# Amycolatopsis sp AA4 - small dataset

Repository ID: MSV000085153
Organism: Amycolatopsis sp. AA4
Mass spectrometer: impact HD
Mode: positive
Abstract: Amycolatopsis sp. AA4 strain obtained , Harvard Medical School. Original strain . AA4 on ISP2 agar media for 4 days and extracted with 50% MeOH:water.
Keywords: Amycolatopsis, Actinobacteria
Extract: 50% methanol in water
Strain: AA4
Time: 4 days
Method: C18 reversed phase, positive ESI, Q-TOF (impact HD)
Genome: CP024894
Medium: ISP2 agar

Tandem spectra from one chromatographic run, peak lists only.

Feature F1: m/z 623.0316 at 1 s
strong (>30%): 477.9854 540.0038 558.0146 623.0315
medium (5-30%): 289.9300 331.9444 351.9497 393.9641 413.9705 415.9671 455.9838 457.9811 475.9881 541.0097
weak (<5%): 269.9228 290.9150 311.9373 353.9482 373.9598 478.9806 559.0186

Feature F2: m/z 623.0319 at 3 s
strong (>30%): 477.9860 540.0033 623.0313
medium (5-30%): 331.9446 351.9534 393.9641 413.9701 415.9670 455.9843 475.9916 541.0079 558.0159
weak (<5%): 289.9306

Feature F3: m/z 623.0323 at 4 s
strong (>30%): 477.9868 540.0045 623.0319
medium (5-30%): 289.9303 331.9432 351.9527 393.9645 413.9725 415.9659 455.9828 475.9912 541.0080 558.0160
weak (<5%): 353.9450 373.9559

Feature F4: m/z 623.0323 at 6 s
strong (>30%): 477.9844 540.0036 558.0140 623.0326
medium (5-30%): 289.9317 331.9462 393.9626 413.9707 415.9668 455.9817 475.9908 541.0068
weak (<5%): 290.9170 351.9516 353.9465 373.9550 395.9611 457.9780

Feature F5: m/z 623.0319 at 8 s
strong (>30%): 477.9852 540.0037 623.0317
medium (5-30%): 289.9311 331.9434 351.9498 393.9648 413.9711 415.9666 455.9836 457.9806 475.9893 541.0076 558.0146
weak (<5%): 287.9366 478.9866

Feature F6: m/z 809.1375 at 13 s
strong (>30%): 145.0260 163.0394
medium (5-30%): 84.9980 91.0097 97.0001 127.0139 164.0435 271.0667 325.1018 405.0618
weak (<5%): 103.0124 146.0282 307.0921

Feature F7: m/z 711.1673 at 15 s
strong (>30%): 365.0980 366.0994
medium (5-30%): 367.1041 708.1921
weak (<5%): 145.0276 207.9842 368.1028 369.0948 527.1534 631.6772 709.1976

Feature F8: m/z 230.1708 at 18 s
strong (>30%): 100.0479
medium (5-30%): 114.0656 127.0084 213.1427 230.1713
weak (<5%): 70.0338 72.0484 84.0504 184.0886

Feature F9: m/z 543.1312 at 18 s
strong (>30%): 365.0974 543.1296
medium (5-30%): 347.0839 366.1028 541.1731
weak (<5%): 203.0353 367.0995 381.0706

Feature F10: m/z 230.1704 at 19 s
strong (>30%): 100.0479 127.0078
medium (5-30%): 70.0333 84.0514 114.0646 130.0621 184.0894 230.1705
weak (<5%): 99.9940 101.0519 116.0454 126.0658 141.0788 158.0612 166.0774 169.0777 171.1285 189.1383 213.1440

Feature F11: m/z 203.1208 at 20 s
strong (>30%): 84.0508 100.0477 126.0660
medium (5-30%): 70.0334 72.0493 98.0326 98.0685 114.0642 130.0618 143.0941
weak (<5%): 72.0129 101.0496 102.0635 112.0503 144.0802 201.1024

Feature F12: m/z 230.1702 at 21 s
strong (>30%): 100.0476 127.0073
medium (5-30%): 70.0331 84.0509 99.9936 114.0649 130.0615 158.0598 166.0752 169.0760 184.0881 230.1698
weak (<5%): 72.0130 72.0491 101.0510 112.0235 115.0593 116.0445 141.0791 143.0027 149.0479 213.1425

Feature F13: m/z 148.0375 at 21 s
strong (>30%): 84.0145
medium (5-30%): 84.0501 85.0000 85.0189 108.0166 109.0244 119.0093 133.0264 135.0295
weak (<5%): 81.0157 86.0300 91.9966 94.0111 106.0126 121.0524 123.0393 134.0259 137.0231 148.0387

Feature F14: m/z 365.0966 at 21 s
strong (>30%): 365.0963
medium (5-30%): 84.0496 112.0488 130.0610 150.0690 203.0349 216.1062 283.1159 347.0850
weak (<5%): 98.0321 110.0455 116.0443 138.0307 148.0384 152.0482 180.0818 198.0937 201.0676 202.0941 204.0700 218.0908 281.1006

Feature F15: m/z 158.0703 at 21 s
strong (>30%): 70.0329 112.0603 158.0708
medium (5-30%): 85.0469 95.0323 113.0639 141.0424
weak (<5%): 68.0164 71.0191 71.0377 97.0470 113.0453

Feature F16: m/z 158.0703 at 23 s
strong (>30%): 70.0332 112.0604 158.0703
medium (5-30%): 85.0470 95.0319 113.0634 141.0426
weak (<5%): 127.9912

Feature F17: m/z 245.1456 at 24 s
strong (>30%): 116.0443 158.0597 158.1073 203.1321 245.1455
medium (5-30%): 70.0331 71.0287 72.0495 84.0150 84.0508 86.0667 88.0563 97.0476 98.0321 112.0489 114.0652 115.0608 139.0631 157.0755 167.0791 204.1354 243.1192

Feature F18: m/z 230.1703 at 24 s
strong (>30%): 70.0331 100.0477 184.0881
medium (5-30%): 84.0506 95.0323 113.0447 114.0647 115.0605 116.0442 127.0072 138.0785 139.0629 141.0421 142.0629 159.0548 166.0762 212.0844 213.1426 230.1700
weak (<5%): 72.0127 90.0248 98.9908

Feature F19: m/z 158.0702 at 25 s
strong (>30%): 70.0331 112.0600 158.0700
medium (5-30%): 85.0465 95.0315 100.0483 110.0438 130.0399 141.0418
weak (<5%): 68.0167 71.0175 84.0488 98.0424 115.0599 127.9913 128.9986

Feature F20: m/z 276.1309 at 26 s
strong (>30%): 86.0667 212.1105 230.1224
medium (5-30%): 84.0512 87.0021 88.0089 96.9998 98.0687 112.0125 114.0718 128.0824 132.0775 138.0316 140.9876 143.0347 156.0439 161.0466 200.0663 231.1252 258.1186 274.0903 276.1304

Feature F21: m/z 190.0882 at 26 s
strong (>30%): 112.0490 146.0370
medium (5-30%): 67.0219 71.0171 84.0508 94.0363 95.0209 113.0516 118.0392 130.0614
weak (<5%): 70.0324 86.0670 91.0259 100.0484 113.0326

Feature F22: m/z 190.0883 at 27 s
strong (>30%): 112.0493 146.0371
medium (5-30%): 67.0220 70.0327 71.0179 84.0506 94.0358 95.0210 118.0387 130.0625
weak (<5%): 85.0346 91.0253 113.0524 145.0529

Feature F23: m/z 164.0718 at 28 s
strong (>30%): 147.0438 149.0470 164.0719
medium (5-30%): 106.0127 108.0284 120.0293 122.0339 133.0267 148.0403 162.0556
weak (<5%): 78.9984 81.0141 91.0257 93.0153 103.0275 107.0181 121.0318 123.0399 134.0291 135.0429 137.0578 150.0492

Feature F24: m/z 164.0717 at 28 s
strong (>30%): 149.0470 164.0718
medium (5-30%): 106.0129 108.0288 120.0190 121.0258 122.0334 133.0266 147.0435 148.0398 162.0558
weak (<5%): 78.9986 81.0144 94.0113 103.0263 110.0443 119.0100 123.0403 135.0423 137.0581 149.0235 150.0485

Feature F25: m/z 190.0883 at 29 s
strong (>30%): 112.0492 146.0373
medium (5-30%): 70.0332 71.0173 84.0506 94.0362 95.0208 118.0392 130.0618
weak (<5%): 67.0218 85.0357 86.0303 88.0453 91.0263 100.0466 113.0517 117.0321

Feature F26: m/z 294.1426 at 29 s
strong (>30%): 212.1109 230.1226 258.1191
medium (5-30%): 84.0503 86.0662 87.0021 88.0101 96.9995 98.0685 112.0131 127.0140 128.0820 132.0774 143.0337 144.0789 161.0469 164.0850 194.0992 231.1259 248.1351 264.1575 276.1308

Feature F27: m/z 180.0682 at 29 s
strong (>30%): 110.0084 133.0273 135.0061 180.0689
medium (5-30%): 82.0096 91.0255 94.0354 106.0131 108.0177 122.0337 133.9820 134.0321 136.0118 136.0506 137.0219 137.0584 147.0314 153.0186 162.0585 163.0401 163.0669 165.0441

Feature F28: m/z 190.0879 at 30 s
strong (>30%): 112.0494 146.0370
medium (5-30%): 67.0221 70.0338 71.0177 84.0512 85.0350 91.0251 94.0374 95.0222 102.0635 118.0383 126.0675
weak (<5%): 100.0470 113.0533 139.9934 142.1008 144.0784 145.0528 151.9946 170.0062 188.0173

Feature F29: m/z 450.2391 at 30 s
strong (>30%): 126.0664 366.1936 396.2049
medium (5-30%): 84.0510 150.0685 164.0841 180.0817 189.1037 196.0785 216.1067 221.1120 226.0925 227.1228 239.1244 267.1202 288.1789 298.1652 320.1862 350.1977 367.1965 378.1936 397.2092

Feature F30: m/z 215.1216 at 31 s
strong (>30%): 70.0334 72.0490 116.0445 125.0457
medium (5-30%): 84.0515 126.0493 126.0665 140.0467 153.0437 168.0355 169.0411 195.0564 213.0579
weak (<5%): 82.0339 86.0692 112.0481 128.0442 144.0569 151.0268 151.0637 170.0525 173.0714
